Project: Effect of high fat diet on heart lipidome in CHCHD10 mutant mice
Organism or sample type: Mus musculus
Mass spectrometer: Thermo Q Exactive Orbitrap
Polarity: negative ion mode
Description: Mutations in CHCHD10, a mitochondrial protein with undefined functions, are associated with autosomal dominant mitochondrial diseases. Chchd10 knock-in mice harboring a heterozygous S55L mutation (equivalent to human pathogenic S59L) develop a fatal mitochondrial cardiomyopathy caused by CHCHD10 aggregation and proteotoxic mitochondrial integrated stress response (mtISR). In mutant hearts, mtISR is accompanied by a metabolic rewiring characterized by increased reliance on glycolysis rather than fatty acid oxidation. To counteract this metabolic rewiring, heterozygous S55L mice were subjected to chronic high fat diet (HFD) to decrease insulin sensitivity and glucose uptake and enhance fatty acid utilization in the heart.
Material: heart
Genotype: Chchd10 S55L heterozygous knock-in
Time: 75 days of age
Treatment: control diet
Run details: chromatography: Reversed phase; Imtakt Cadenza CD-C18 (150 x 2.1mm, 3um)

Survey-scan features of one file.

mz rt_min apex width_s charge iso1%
846.616 19.06 6.0e5 8 1 14
868.607 19.08 4.0e6 9 1 50
770.561 19.10 1.1e6 10 - -
1510.083 19.12 2.1e6 8 - -
1555.151 19.12 1.6e6 8 1 50
1512.094 19.12 1.2e6 9 1 63
1528.131 19.14 1.1e6 13 1 113
826.499 19.14 5.5e5 14 - -
742.540 19.16 3.6e8 10 1 46
1486.086 19.16 1.4e7 8 1 92
810.527 19.16 5.9e6 13 1 48
1280.052 19.16 1.1e6 7 1 88
572.482 19.16 1.1e6 13 - -
805.530 19.16 8.2e5 8 1 56
1508.065 19.16 7.1e5 10 1 98
800.559 19.16 6.9e5 11 1 77
1159.720 19.16 6.5e5 22 1 74
582.510 19.18 1.5e7 9 1 40
599.501 19.18 4.7e6 11 1 38
650.499 19.20 6.5e5 11 1 35
774.544 19.21 6.2e7 10 1 52
804.551 19.21 4.7e6 9 1 43
764.582 19.21 4.4e6 11 1 43
1518.090 19.21 3.7e6 8 1 100
1494.091 19.21 2.2e6 8 1 92
750.544 19.23 3.4e7 11 1 50
790.597 19.23 6.5e6 12 1 45
842.531 19.23 1.1e6 13 1 61
815.631 19.23 1.0e6 11 1 42
818.533 19.23 7.3e5 12 1 52
780.554 19.31 1.8e6 13 1 47
840.613 19.31 9.8e5 9 1 58
816.609 19.31 8.1e5 9 1 46
844.608 19.33 1.5e7 9 1 53
598.498 19.33 5.7e5 9 - -
882.623 19.35 1.6e7 10 1 54
608.526 19.35 4.4e6 10 1 40
818.570 19.35 2.7e6 9 1 54
625.516 19.35 2.5e6 10 1 44
906.624 19.35 1.5e6 9 1 57
804.580 19.35 8.0e5 20 1 49
950.610 19.35 6.1e5 9 1 56
1536.100 19.37 7.7e5 13 1 106
1185.735 19.39 1.3e7 18 1 68
792.555 19.41 1.4e8 9 1 50
1586.115 19.41 2.7e6 8 1 85
1265.811 19.41 6.9e5 10 1 77
752.559 19.45 1.3e7 14 1 47
860.543 19.45 3.5e6 13 1 50
762.544 19.45 7.2e5 10 1 43
855.551 19.45 6.7e5 10 1 31
778.574 19.46 3.9e6 13 1 40
1562.115 19.46 1.3e6 8 1 98
1546.119 19.46 5.6e5 12 1 108
768.555 19.48 3.8e7 10 1 48
1249.815 19.48 1.4e6 10 1 88
836.543 19.48 1.3e6 10 1 55
891.598 19.50 9.6e5 12 1 55
730.540 19.52 3.1e6 9 1 45
674.513 19.54 2.3e6 8 1 43
780.555 19.56 6.5e6 9 1 50
756.555 19.56 1.8e6 10 - -
818.532 19.56 1.3e6 8 1 46
750.545 19.58 4.4e7 9 1 49
700.529 19.58 1.8e7 9 1 47
962.679 19.58 7.0e5 8 1 59
806.593 19.60 1.8e7 9 1 50
776.558 19.60 1.0e7 35 1 48
870.622 19.60 7.3e5 10 - -
1538.152 19.62 1.3e6 9 1 101
1211.751 19.62 1.2e6 22 1 84
1594.198 19.64 8.0e5 8 1 71
1488.138 19.64 6.7e5 8 1 99
832.608 19.69 3.0e8 11 1 51
822.580 19.69 3.2e6 11 1 48
208.155 19.69 7.7e5 11 - -
900.595 19.71 5.2e6 15 1 52
882.623 19.71 3.2e6 10 1 50
849.597 19.71 3.1e6 16 1 51
772.586 19.71 2.1e6 13 1 65
1591.238 19.71 1.4e6 8 1 109
908.638 19.71 5.7e5 31 1 64
803.629 19.73 3.0e7 10 1 50
832.543 19.73 1.3e6 10 1 49
743.604 19.73 7.8e5 7 1 50
855.660 19.75 1.2e7 12 1 51
702.545 19.75 3.9e6 10 1 43
842.590 19.75 8.6e5 14 1 42
871.619 19.75 6.8e5 20 1 49
584.527 19.75 6.2e5 9 1 44
1582.178 19.77 9.0e5 8 1 104
756.555 19.79 6.5e6 10 1 47
794.571 19.81 3.2e7 10 1 50
818.571 19.81 5.7e6 10 1 52
788.561 19.83 5.7e5 8 1 54
829.645 19.85 1.3e7 10 1 49
726.545 19.85 1.2e7 10 1 45
768.555 19.85 9.6e6 10 1 51
778.576 19.85 4.0e6 10 1 52
862.558 19.85 9.6e5 10 1 56
816.577 19.85 6.4e5 15 1 46
764.559 19.85 6.3e5 13 1 56
897.633 19.87 6.3e5 12 1 57
649.514 19.89 2.6e6 10 1 39
581.527 19.91 4.2e7 9 1 38
598.517 19.91 1.5e7 10 1 39
571.498 19.91 3.8e6 10 1 38
1279.826 19.91 7.4e5 10 1 70
858.623 19.93 2.5e7 16 1 51
926.611 19.93 1.4e6 13 1 62
875.614 19.93 9.0e5 13 1 59
1263.831 19.96 1.4e6 10 1 71
802.577 19.96 8.9e5 10 1 50
806.569 20.00 1.9e6 8 1 50
844.548 20.02 8.0e5 8 1 54
729.565 20.02 6.4e5 10 1 19
622.542 20.02 5.9e5 9 1 44
776.560 20.04 1.4e7 9 1 49
718.540 20.06 5.1e6 9 1 43
782.571 20.06 5.7e5 12 1 59
744.556 20.12 1.1e8 10 1 47
812.543 20.12 5.1e6 12 1 48
1490.117 20.12 3.0e6 8 1 89
807.549 20.12 9.4e5 12 1 46
1161.736 20.12 8.5e5 20 1 65
1512.099 20.12 6.2e5 9 1 94
1187.751 20.14 1.0e7 15 1 69
796.579 20.14 8.4e5 14 - -
752.560 20.16 3.6e6 12 1 48
875.686 20.16 6.4e5 9 1 59
829.534 20.18 9.0e5 15 - -
880.530 20.18 5.6e5 15 1 49
805.645 20.22 8.0e5 11 1 47
884.640 20.23 1.7e6 11 1 62
846.624 20.25 6.7e6 11 1 52
800.627 20.25 1.6e6 9 1 51
790.599 20.27 6.9e5 9 1 49
1209.734 20.27 5.5e5 23 - -
817.646 20.31 5.7e6 11 1 48
770.572 20.33 1.1e7 11 1 48
754.576 20.33 1.1e6 11 1 44
838.560 20.33 1.0e6 11 1 47
1213.768 20.35 1.1e6 15 1 74
802.577 20.37 4.3e6 9 1 52
778.577 20.39 1.4e7 9 1 52
843.661 20.39 6.3e6 11 1 53
846.564 20.39 1.1e6 9 1 50
792.614 20.41 1.4e6 11 1 46
911.650 20.41 6.6e5 14 1 60
610.542 20.49 1.3e7 9 1 42
627.532 20.49 1.0e7 9 1 41
600.514 20.49 3.7e6 8 1 41
678.530 20.49 6.0e5 8 1 45
820.588 20.55 1.9e6 9 1 50
662.574 20.57 6.0e5 12 1 41
1016.727 20.57 5.9e5 9 1 68
780.592 20.59 3.5e6 11 1 51
626.529 20.61 3.7e6 9 - -
796.587 20.61 1.7e6 11 1 53
636.558 20.63 1.5e7 11 1 44
653.548 20.63 1.1e7 9 1 42
758.571 20.63 2.4e6 9 1 45
804.593 20.63 1.1e6 15 1 49
990.711 20.65 1.0e6 9 1 55
778.576 20.68 5.0e6 10 1 53
702.545 20.68 2.0e6 9 1 50
688.589 20.68 1.2e6 10 1 51
705.579 20.68 7.1e5 9 1 43
993.651 20.68 5.8e5 10 1 54
942.652 20.68 5.6e5 10 - -
1383.874 20.68 5.6e5 9 1 79
857.676 20.70 4.6e7 10 1 54
728.561 20.70 6.9e6 10 1 48
834.624 20.70 3.8e6 10 1 50
925.664 20.70 3.4e6 12 1 57
874.666 20.70 2.7e6 12 1 51
847.647 20.70 1.2e6 12 - -
797.649 20.70 9.2e5 9 1 43
860.640 20.74 9.3e6 13 1 53
928.627 20.74 6.6e5 15 1 51
1189.767 20.78 3.8e6 20 1 72
1163.752 20.78 7.1e5 16 1 74
831.661 20.82 4.8e7 11 1 51
848.651 20.82 3.0e6 13 1 52
730.574 20.82 1.6e6 16 1 42
821.633 20.82 1.3e6 11 1 45
771.634 20.82 8.4e5 9 1 48
844.608 20.82 6.6e5 14 1 49
899.648 20.84 3.4e6 12 1 54
916.638 20.84 6.2e5 14 1 58
754.577 20.90 1.3e6 13 1 51
886.655 20.94 7.1e5 18 1 55
641.548 21.04 1.7e6 8 1 42
614.529 21.04 5.8e5 8 1 41
624.558 21.06 2.0e6 9 1 41
746.572 21.08 2.5e6 9 1 50
772.587 21.10 4.6e6 12 1 49
609.558 21.12 2.8e7 8 1 41
626.548 21.12 1.9e7 11 1 42
599.530 21.12 4.9e6 9 1 39
860.694 21.12 7.3e5 12 1 31
840.575 21.12 5.7e5 12 1 53
723.536 21.12 5.7e5 9 1 54
677.546 21.14 1.7e6 9 1 43
854.674 21.15 1.9e6 9 1 58
650.574 21.15 1.7e6 9 1 49
667.564 21.15 1.1e6 12 1 42
871.663 21.17 5.6e5 9 1 61
833.676 21.21 1.1e6 11 1 51
828.659 21.27 3.3e6 9 1 55
818.630 21.27 7.8e5 11 1 51
845.678 21.29 1.4e7 11 1 53
913.665 21.29 1.9e6 9 1 53
862.667 21.29 1.7e6 11 1 50
835.649 21.31 7.1e5 11 1 51
806.609 21.35 5.9e5 10 1 55
1018.743 21.51 5.9e5 9 1 52
638.574 21.53 2.4e7 9 1 44
655.564 21.53 1.2e7 11 1 41
707.595 21.53 9.8e6 12 1 49
628.545 21.53 4.7e6 9 1 45
680.576 21.53 3.9e6 9 - -
592.566 21.53 6.1e5 8 1 40
706.561 21.53 5.6e5 11 1 47
690.605 21.55 1.8e7 9 1 49
1191.784 21.55 1.0e6 21 1 68
1033.749 21.57 9.5e5 9 1 64
756.592 21.59 1.0e6 11 1 47
664.589 21.61 2.0e7 9 1 45
681.579 21.61 1.1e7 12 1 43
654.561 21.61 4.0e6 9 - -
730.577 21.61 5.9e5 9 1 51
888.671 21.61 5.9e5 13 1 52
732.577 21.65 7.4e5 11 1 51
842.674 21.67 1.5e6 9 1 53
995.667 21.67 6.1e5 12 1 58
859.692 21.69 2.6e7 9 1 53
876.682 21.69 3.2e6 12 1 51
927.680 21.69 2.8e6 11 1 55
849.664 21.69 1.2e6 11 1 48
944.669 21.71 8.2e5 12 1 51
652.590 21.93 3.4e6 8 1 48
669.580 21.93 3.0e6 10 1 43
642.561 21.93 8.8e5 7 1 45
695.595 21.96 5.3e6 11 1 49
668.577 21.96 1.8e6 12 - -
678.605 21.98 8.8e6 8 1 46
856.690 21.98 2.3e6 8 1 55
873.680 21.98 7.5e5 8 1 57
637.590 22.02 7.8e6 7 1 40
654.580 22.02 5.6e6 9 1 41
627.561 22.02 1.4e6 9 1 41
1035.765 22.02 1.1e6 12 1 70
873.710 22.02 5.9e5 9 1 55
1009.749 22.08 7.0e5 12 1 67
709.610 22.16 2.1e7 9 1 47
682.592 22.16 8.5e6 9 - -
692.620 22.18 3.1e7 12 1 49
666.605 22.24 2.7e7 8 1 47
683.595 22.24 1.5e7 9 1 45
656.576 22.24 5.1e6 8 1 45
620.597 22.24 6.5e5 8 1 39
1445.950 22.40 4.8e6 11 1 88
1467.931 22.40 7.2e5 8 1 88
1011.765 22.40 5.5e5 11 1 77
1495.965 22.44 5.2e6 11 1 100
1037.780 22.44 9.0e5 9 1 68
1517.947 22.44 6.4e5 8 1 102
697.610 22.50 5.5e6 7 1 45
670.592 22.50 1.7e6 7 1 45
1151.812 22.50 6.6e5 8 1 79
680.620 22.52 1.3e7 8 1 47
1521.978 22.52 6.3e5 7 1 96
339.200 22.52 6.0e5 387 - -
706.636 22.52 5.8e5 13 - -
1471.962 22.54 5.2e6 9 1 87
1395.933 22.54 1.7e6 8 1 85
1443.932 22.54 7.0e5 5 1 86
1421.950 22.55 1.1e7 9 1 87
1469.945 22.59 2.1e6 14 1 90
1447.964 22.61 1.2e8 9 1 90
723.479 22.61 1.0e6 8 2 81
1473.978 22.69 1.7e7 11 1 88
1497.977 22.69 3.4e6 11 1 82
1435.967 22.71 6.8e5 9 1 83
694.635 22.73 1.4e7 8 1 49
684.607 22.73 7.2e5 7 1 43
711.626 22.75 2.8e6 8 1 47
1397.949 22.77 1.6e6 11 1 80
1449.979 22.83 8.3e7 11 1 88
1423.965 22.83 7.5e6 12 1 86
1475.992 22.89 1.1e7 13 1 87
1502.004 22.91 1.4e6 25 1 67
693.998 22.91 7.6e5 318 - -
692.001 22.91 7.3e5 316 - -
708.651 22.91 6.2e5 11 1 47
1399.964 22.98 1.7e6 12 1 79
1451.993 23.06 4.2e7 14 1 84
1425.981 23.06 6.9e6 13 1 88
1478.005 23.08 7.6e6 20 1 81
692.997 23.08 1.7e6 318 - -
691.002 23.08 7.5e5 318 - -
1504.020 23.08 6.7e5 21 1 75
694.995 23.08 5.5e5 317 - -
1455.013 23.20 9.5e6 13 1 46
1427.996 23.20 7.2e6 12 1 84
1401.981 23.20 2.5e6 11 1 86
1481.028 23.24 1.6e6 14 1 45
1403.996 23.36 3.0e6 12 1 82
1431.016 23.38 1.8e6 12 1 45
311.169 23.40 7.9e5 384 - -
1457.026 23.46 1.7e6 25 1 47
325.185 23.46 7.8e5 385 - -
588.899 27.43 1.3e6 7 1 10
520.911 27.43 1.2e6 9 1 8
452.924 27.43 9.2e5 9 1 8
316.948 27.43 8.4e5 9 1 6
656.887 27.43 8.1e5 7 1 12
384.936 27.43 7.2e5 9 1 7
724.874 27.43 6.0e5 7 1 15
248.961 27.43 5.9e5 10 1 5
